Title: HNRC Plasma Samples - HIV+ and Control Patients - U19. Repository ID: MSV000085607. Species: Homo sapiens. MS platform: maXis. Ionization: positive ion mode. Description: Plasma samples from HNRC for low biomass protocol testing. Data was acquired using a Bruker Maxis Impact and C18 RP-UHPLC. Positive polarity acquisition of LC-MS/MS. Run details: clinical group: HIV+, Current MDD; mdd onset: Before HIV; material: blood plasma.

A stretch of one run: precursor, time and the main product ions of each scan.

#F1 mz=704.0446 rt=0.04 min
pk 644.010 100
pk 602.018 16
pk 645.010 12
pk 603.019 4
pk 685.978 4

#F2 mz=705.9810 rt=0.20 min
pk 216.923 100
pk 226.952 77
pk 232.897 46
pk 158.965 40
pk 218.920 35
pk 264.853 33
pk 112.896 31
pk 206.894 30
pk 278.891 30
pk 208.891 28
pk 234.893 23
pk 96.922 22
pk 200.043 22
pk 266.850 21
pk 256.821 19
pk 288.920 19
pk 98.919 18
pk 90.977 18

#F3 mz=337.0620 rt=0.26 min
pk 337.062 100
pk 279.056 88
pk 204.025 86
pk 132.003 58
pk 146.019 37
pk 203.077 36
pk 175.045 24
pk 233.051 23
pk 178.009 23
pk 221.019 21
pk 221.052 15
pk 261.047 15
pk 138.052 14
pk 160.036 12
pk 247.065 12
pk 217.055 10
pk 182.043 10
pk 221.085 10

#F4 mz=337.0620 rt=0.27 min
pk 337.061 100
pk 204.024 69
pk 279.056 64
pk 132.004 53
pk 146.019 38
pk 203.076 33
pk 178.010 26
pk 175.045 24
pk 233.051 17
pk 221.018 13
pk 261.045 13
pk 221.050 10
pk 138.053 10
pk 217.057 9
pk 189.062 9
pk 160.035 7
pk 221.086 7
pk 247.066 7

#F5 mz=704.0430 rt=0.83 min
pk 644.008 100
pk 645.010 14
pk 602.028 11
pk 84.081 9

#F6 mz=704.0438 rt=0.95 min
pk 644.010 100
pk 645.009 20
pk 602.022 14
pk 582.027 5

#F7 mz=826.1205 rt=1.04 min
pk 622.029 100
pk 188.071 35
pk 623.029 15
pk 205.097 14
pk 189.074 7
pk 206.103 3
pk 624.031 3
pk 146.060 2

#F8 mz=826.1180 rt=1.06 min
pk 622.028 100
pk 188.071 33
pk 205.096 14
pk 623.036 12
pk 189.072 5
pk 146.060 3

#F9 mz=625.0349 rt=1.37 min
pk 622.029 100
pk 623.032 19
pk 540.006 12
pk 477.990 5
pk 558.017 4
pk 475.995 3
pk 393.970 3
pk 455.988 2

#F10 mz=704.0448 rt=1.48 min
pk 644.010 100
pk 645.014 15
pk 602.027 11
pk 84.079 4
pk 622.018 4

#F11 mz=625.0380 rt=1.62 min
pk 622.028 100
pk 623.032 18
pk 540.006 12
pk 477.989 5
pk 558.016 4
pk 393.971 3
pk 455.985 2
pk 475.993 2

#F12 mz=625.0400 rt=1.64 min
pk 622.029 100
pk 623.032 18
pk 540.007 12
pk 477.990 4
pk 558.018 4
pk 393.971 3
pk 475.994 2
pk 455.988 2

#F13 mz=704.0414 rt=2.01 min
pk 644.011 100
pk 602.023 19
pk 645.015 10
pk 622.028 5
pk 685.971 5

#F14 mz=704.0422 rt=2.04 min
pk 644.010 100
pk 645.015 16
pk 602.029 11
pk 622.029 8
pk 84.079 6

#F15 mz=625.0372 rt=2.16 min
pk 622.029 100
pk 623.032 19
pk 540.006 12
pk 477.990 5
pk 558.017 4
pk 393.972 3
pk 455.989 3
pk 475.995 2

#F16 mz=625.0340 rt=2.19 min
pk 622.028 100
pk 623.031 20
pk 540.006 12
pk 477.990 4
pk 558.017 4
pk 393.971 3
pk 475.994 3
pk 455.989 2

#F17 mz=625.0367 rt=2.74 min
pk 622.029 100
pk 623.031 19
pk 540.006 13
pk 477.990 5
pk 558.016 4
pk 393.971 3
pk 475.994 3
pk 455.987 2

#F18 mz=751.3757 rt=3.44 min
pk 751.376 100
pk 261.092 14
pk 175.119 10
pk 233.095 9
pk 129.052 7
pk 621.831 6
pk 500.770 6
pk 518.298 5
pk 500.266 5
pk 622.019 4
pk 269.129 4
pk 86.097 4
pk 243.137 4
pk 215.145 3
pk 743.383 3
pk 259.142 3
pk 631.324 3
pk 104.053 3

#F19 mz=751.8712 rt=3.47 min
pk 751.869 100
pk 261.093 14
pk 621.838 11
pk 518.298 9
pk 659.326 8
pk 559.289 8
pk 623.027 8
pk 631.336 6
pk 704.799 6

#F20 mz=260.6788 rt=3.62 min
pk 120.080 100
pk 130.087 32
pk 84.082 30
pk 86.097 27
pk 147.114 19
pk 121.083 13
pk 129.101 12
pk 103.055 7
pk 131.002 6
pk 149.016 5
pk 199.180 4
pk 85.084 4
pk 233.169 4
pk 167.022 4
pk 234.119 4
pk 148.114 3
pk 227.180 3
pk 201.008 3

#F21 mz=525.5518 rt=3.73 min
pk 175.120 100
pk 445.252 73
pk 470.256 69
pk 70.067 54
pk 115.088 51
pk 518.779 46
pk 120.081 46
pk 136.075 45
pk 112.088 45
pk 239.113 40
pk 193.096 39
pk 159.074 38
pk 187.070 37
pk 470.757 37
pk 307.140 35
pk 172.074 34
pk 129.108 33
pk 442.194 31

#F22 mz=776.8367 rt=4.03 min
pk 333.189 100
pk 684.349 96
pk 480.257 80
pk 175.120 52
pk 246.157 48
pk 685.350 47
pk 240.133 46
pk 337.151 32
pk 382.172 29
pk 497.202 28
pk 627.322 27
pk 740.283 24
pk 481.257 24
pk 230.078 19
pk 354.176 18
pk 741.282 18
pk 268.128 18
pk 498.197 16

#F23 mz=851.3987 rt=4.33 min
pk 344.182 100
pk 471.186 78
pk 585.265 64
pk 215.140 53
pk 187.144 48
pk 457.269 38
pk 585.763 32
pk 682.277 27
pk 343.147 24
pk 586.266 19
pk 785.391 19
pk 212.104 18
pk 345.184 18
pk 104.054 18
pk 86.098 17
pk 472.185 14
pk 453.173 13
pk 586.770 13

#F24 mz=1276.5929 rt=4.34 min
pk 344.183 100
pk 1169.532 48
pk 1170.521 37
pk 1048.461 36
pk 1048.964 35
pk 215.140 32
pk 1047.962 31
pk 1276.593 30
pk 471.185 30
pk 457.266 23
pk 345.188 21
pk 429.271 14
pk 187.143 13
pk 927.449 11
pk 927.405 11
pk 1171.536 10
pk 458.274 9
pk 453.170 9

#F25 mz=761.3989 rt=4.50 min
pk 201.124 100
pk 379.212 75
pk 387.188 51
pk 229.118 50
pk 286.139 32
pk 369.179 27
pk 254.150 25
pk 86.098 20
pk 494.234 19
pk 341.181 17
pk 482.263 14
pk 226.154 14
pk 500.274 12
pk 380.209 12
pk 187.149 12
pk 175.118 11
pk 569.296 11
pk 342.174 10

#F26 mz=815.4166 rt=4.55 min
pk 815.417 100
pk 340.125 49
pk 110.071 43
pk 427.157 40
pk 322.116 28
pk 225.099 20
pk 522.230 19
pk 714.388 19
pk 409.146 16
pk 175.119 16
pk 806.908 14
pk 540.241 13
pk 806.411 13
pk 714.887 12
pk 304.105 10
pk 428.159 10
pk 661.372 9
pk 807.412 9

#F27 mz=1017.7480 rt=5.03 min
pk 274.119 100
pk 765.352 77
pk 569.234 61
pk 246.124 57
pk 421.185 33
pk 766.349 27
pk 570.237 24
pk 550.231 19
pk 836.389 18
pk 275.120 17
pk 120.081 16
pk 277.117 15
pk 383.179 14
pk 422.191 14
pk 247.128 12
pk 270.119 11
pk 183.149 10
pk 522.232 10

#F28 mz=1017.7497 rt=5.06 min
pk 274.118 100
pk 765.353 58
pk 569.235 51
pk 246.125 48
pk 421.188 24
pk 570.233 23
pk 766.352 22
pk 550.222 16
pk 277.116 13
pk 275.122 13
pk 270.121 12
pk 551.230 11
pk 187.087 11
pk 836.391 10
pk 120.082 9
pk 169.133 9
pk 383.680 9
pk 197.129 9

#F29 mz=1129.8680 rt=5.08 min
pk 1009.473 100
pk 1008.972 98
pk 221.127 50
pk 1009.975 45
pk 302.153 39
pk 536.250 30
pk 155.082 25
pk 249.122 24
pk 1010.472 22
pk 274.157 22
pk 421.223 22
pk 708.316 21
pk 449.216 21
pk 1047.506 18
pk 532.264 16
pk 1047.823 15
pk 1047.158 15
pk 784.370 14

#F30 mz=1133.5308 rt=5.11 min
pk 1009.477 100
pk 1008.972 77
pk 1009.974 50
pk 536.251 42
pk 221.128 38
pk 302.151 37
pk 155.082 35
pk 1133.520 35
pk 1010.473 30
pk 449.216 26
pk 274.154 22
pk 697.333 20
pk 708.316 19
pk 120.082 17
pk 249.123 17
pk 785.368 16
pk 421.220 14
pk 1010.982 13

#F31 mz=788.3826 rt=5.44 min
pk 120.081 100
pk 265.155 49
pk 221.126 30
pk 302.148 24
pk 249.124 21
pk 155.081 16
pk 274.153 13
pk 421.226 12
pk 300.155 12
pk 528.246 12
pk 266.159 11
pk 229.100 11
pk 697.336 10
pk 121.083 10
pk 450.222 10
pk 219.148 10
pk 536.256 9
pk 615.286 9

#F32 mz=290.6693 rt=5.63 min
pk 140.053 100
pk 250.159 34
pk 91.054 18
pk 117.071 17
pk 197.074 10
pk 138.039 8
pk 129.070 8
pk 141.054 7
pk 171.095 5
pk 251.160 5
pk 70.995 5
pk 155.083 4
pk 131.086 4
pk 72.082 4
pk 120.079 4
pk 103.053 4
pk 195.062 3
pk 158.933 3

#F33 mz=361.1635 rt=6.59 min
pk 140.053 100
pk 98.006 40
pk 197.075 35
pk 171.095 19
pk 250.159 16
pk 268.149 8
pk 141.057 7
pk 251.163 6
pk 70.996 5
pk 100.002 5
pk 120.083 4
pk 198.078 3
pk 117.070 3
pk 142.050 3
pk 129.070 3
pk 172.098 2
pk 347.161 2
pk 173.090 2

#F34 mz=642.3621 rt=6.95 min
pk 339.289 100
pk 188.092 39
pk 558.322 33
pk 340.293 23
pk 540.310 17
pk 559.319 15
pk 122.059 12
pk 140.069 11
pk 220.039 10
pk 152.070 10
pk 294.075 8
pk 134.060 7
pk 206.104 6
pk 606.336 6
pk 170.081 5
pk 283.021 5
pk 489.146 4
pk 588.335 4

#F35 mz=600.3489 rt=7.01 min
pk 339.289 100
pk 340.290 23
pk 155.009 17
pk 98.984 7
pk 265.251 5
pk 516.312 5
pk 341.298 4
pk 247.241 4
pk 261.036 4
pk 121.101 3
pk 163.150 3
pk 135.116 3
pk 152.072 3
pk 188.095 2
pk 220.038 2
pk 95.088 2
pk 83.086 2

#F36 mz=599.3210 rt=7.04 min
pk 339.290 100
pk 340.291 23
pk 155.009 13
pk 341.291 6
pk 261.035 5
pk 98.985 5
pk 265.251 5
pk 220.038 5
pk 95.085 4
pk 173.021 3
pk 335.076 3
pk 135.118 3
pk 335.181 3
pk 121.100 3
pk 516.305 3
pk 156.014 3
pk 247.239 2
pk 188.095 2

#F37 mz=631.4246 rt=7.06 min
pk 335.190 100
pk 353.200 82
pk 317.179 39
pk 336.193 19
pk 354.205 18
pk 318.182 8
pk 595.401 3
pk 337.197 3
pk 371.213 3
pk 335.138 2

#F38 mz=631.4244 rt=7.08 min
pk 335.190 100
pk 353.199 79
pk 317.178 39
pk 354.204 15
pk 336.194 14
pk 318.182 8
pk 595.404 3
pk 371.207 3
pk 337.191 3

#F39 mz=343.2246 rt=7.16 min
pk 326.247 100
pk 298.251 43
pk 284.239 32
pk 120.082 31
pk 303.230 31
pk 192.100 30
pk 107.086 27
pk 146.098 27
pk 174.125 24
pk 231.095 20
pk 132.080 20
pk 169.106 20
pk 157.102 19
pk 131.047 19
pk 174.092 18
pk 117.037 18
pk 341.182 18

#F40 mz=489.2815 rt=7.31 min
pk 489.283 100
pk 359.188 26
pk 341.179 15
pk 360.186 9
pk 365.210 7
pk 419.179 7
pk 366.145 5

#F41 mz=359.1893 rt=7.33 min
pk 341.178 100
pk 359.190 59
pk 342.182 35
pk 343.192 23
pk 123.010 8
pk 227.063 7
pk 132.999 7
pk 191.035 6
pk 147.051 6
pk 112.991 6
pk 209.046 5
pk 210.059 5
pk 165.023 5

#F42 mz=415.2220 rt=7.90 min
pk 415.220 100
pk 176.992 33
pk 373.228 6
pk 155.008 6
pk 311.178 6
pk 355.221 5
pk 125.060 5

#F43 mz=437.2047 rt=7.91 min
pk 437.204 100
pk 155.013 16
pk 124.936 5
pk 403.322 3

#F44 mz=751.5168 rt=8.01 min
pk 751.518 100
pk 354.080 3

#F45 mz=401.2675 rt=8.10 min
pk 399.307 100
pk 341.177 23
pk 311.295 8
pk 277.125 3
pk 223.062 3

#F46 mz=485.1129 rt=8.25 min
pk 485.113 100
pk 149.095 5
pk 123.116 5
pk 225.056 5
pk 301.065 4

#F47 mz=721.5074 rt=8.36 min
pk 721.510 100
pk 373.214 5

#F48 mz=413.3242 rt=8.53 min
pk 413.324 100
pk 337.206 15
pk 319.192 5
pk 411.207 4
pk 149.097 3
pk 157.014 3

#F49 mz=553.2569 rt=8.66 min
pk 553.255 100
pk 550.628 30
pk 551.635 18
pk 419.183 14
pk 355.221 5

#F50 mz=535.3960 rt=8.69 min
pk 339.251 100
pk 535.396 23
pk 340.253 22
pk 349.208 18
pk 421.228 17
pk 219.137 11
pk 533.376 11
pk 95.085 6
pk 81.071 6
pk 373.271 5

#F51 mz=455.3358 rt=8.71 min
pk 455.335 100
pk 453.321 11
pk 120.081 9
pk 401.346 7
pk 137.131 7
pk 123.040 6

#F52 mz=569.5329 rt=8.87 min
pk 569.532 100
pk 317.251 10
pk 551.519 7
pk 552.522 4
pk 331.302 3
pk 318.254 3
pk 99.062 3
pk 113.078 3
pk 117.036 3
pk 313.292 3
pk 131.090 2
pk 535.337 2
pk 295.281 2
pk 95.086 2
pk 117.074 2
pk 239.241 2
pk 75.026 2
pk 553.510 2

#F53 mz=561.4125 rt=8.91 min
pk 561.413 100
pk 559.131 99
pk 559.402 10
pk 339.248 9
pk 281.174 6
pk 337.239 5
pk 543.406 3
pk 358.073 3
pk 340.249 2

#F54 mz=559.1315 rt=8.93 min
pk 559.131 100
pk 301.061 5
pk 223.064 5
pk 357.068 5
pk 339.251 4
pk 225.042 3
pk 355.070 3
pk 224.064 3
pk 301.216 3
pk 302.065 2
pk 283.050 2
pk 165.094 2
pk 287.003 2
pk 281.171 2
pk 557.453 2
pk 299.064 2
pk 282.054 2
pk 300.059 1

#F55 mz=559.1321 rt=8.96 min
pk 559.133 100
pk 361.231 13
pk 281.175 11
pk 339.251 10
pk 357.065 8
pk 557.379 8
pk 358.071 7
pk 301.063 6
pk 81.071 6
pk 80.950 5
pk 335.219 5
pk 225.058 5
pk 337.231 4
pk 245.149 4
pk 224.065 4
pk 223.067 4
pk 181.087 4

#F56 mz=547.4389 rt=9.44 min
pk 545.415 100
pk 544.403 53
pk 547.440 40
pk 165.090 30
pk 184.890 28
pk 111.117 23
pk 155.144 23
pk 403.353 22

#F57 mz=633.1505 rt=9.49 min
pk 633.150 100
pk 357.069 10
pk 356.073 4
pk 301.059 4
pk 299.064 4
pk 223.065 3
pk 287.010 3
pk 285.010 3
pk 355.068 3
pk 358.066 3
pk 300.060 2
pk 225.060 2
pk 167.055 2
pk 286.011 2
pk 224.067 2
pk 373.102 2
pk 631.465 2
pk 360.028 1

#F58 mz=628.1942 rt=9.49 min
pk 355.070 100
pk 299.062 58
pk 223.064 55
pk 356.071 42
pk 285.009 41
pk 359.030 25
pk 225.044 23
pk 357.068 20
pk 371.101 20
pk 281.052 15
pk 286.012 14
pk 267.001 12
pk 224.065 12
pk 429.089 11
pk 300.063 11
pk 341.020 10
pk 287.009 8
pk 372.101 8

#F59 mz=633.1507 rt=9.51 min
pk 633.150 100
pk 357.066 10
pk 356.068 6
pk 225.061 6
pk 299.063 5
pk 223.064 4
pk 301.060 4
pk 361.025 4
pk 287.009 3
pk 285.007 2
pk 355.073 2
pk 224.068 2
pk 358.064 2
pk 300.066 2
pk 149.046 2
pk 431.097 1
pk 286.010 1
pk 227.035 1

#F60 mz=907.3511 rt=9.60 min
pk 907.352 100
pk 887.374 1
pk 515.199 1
pk 886.372 1
pk 904.380 1
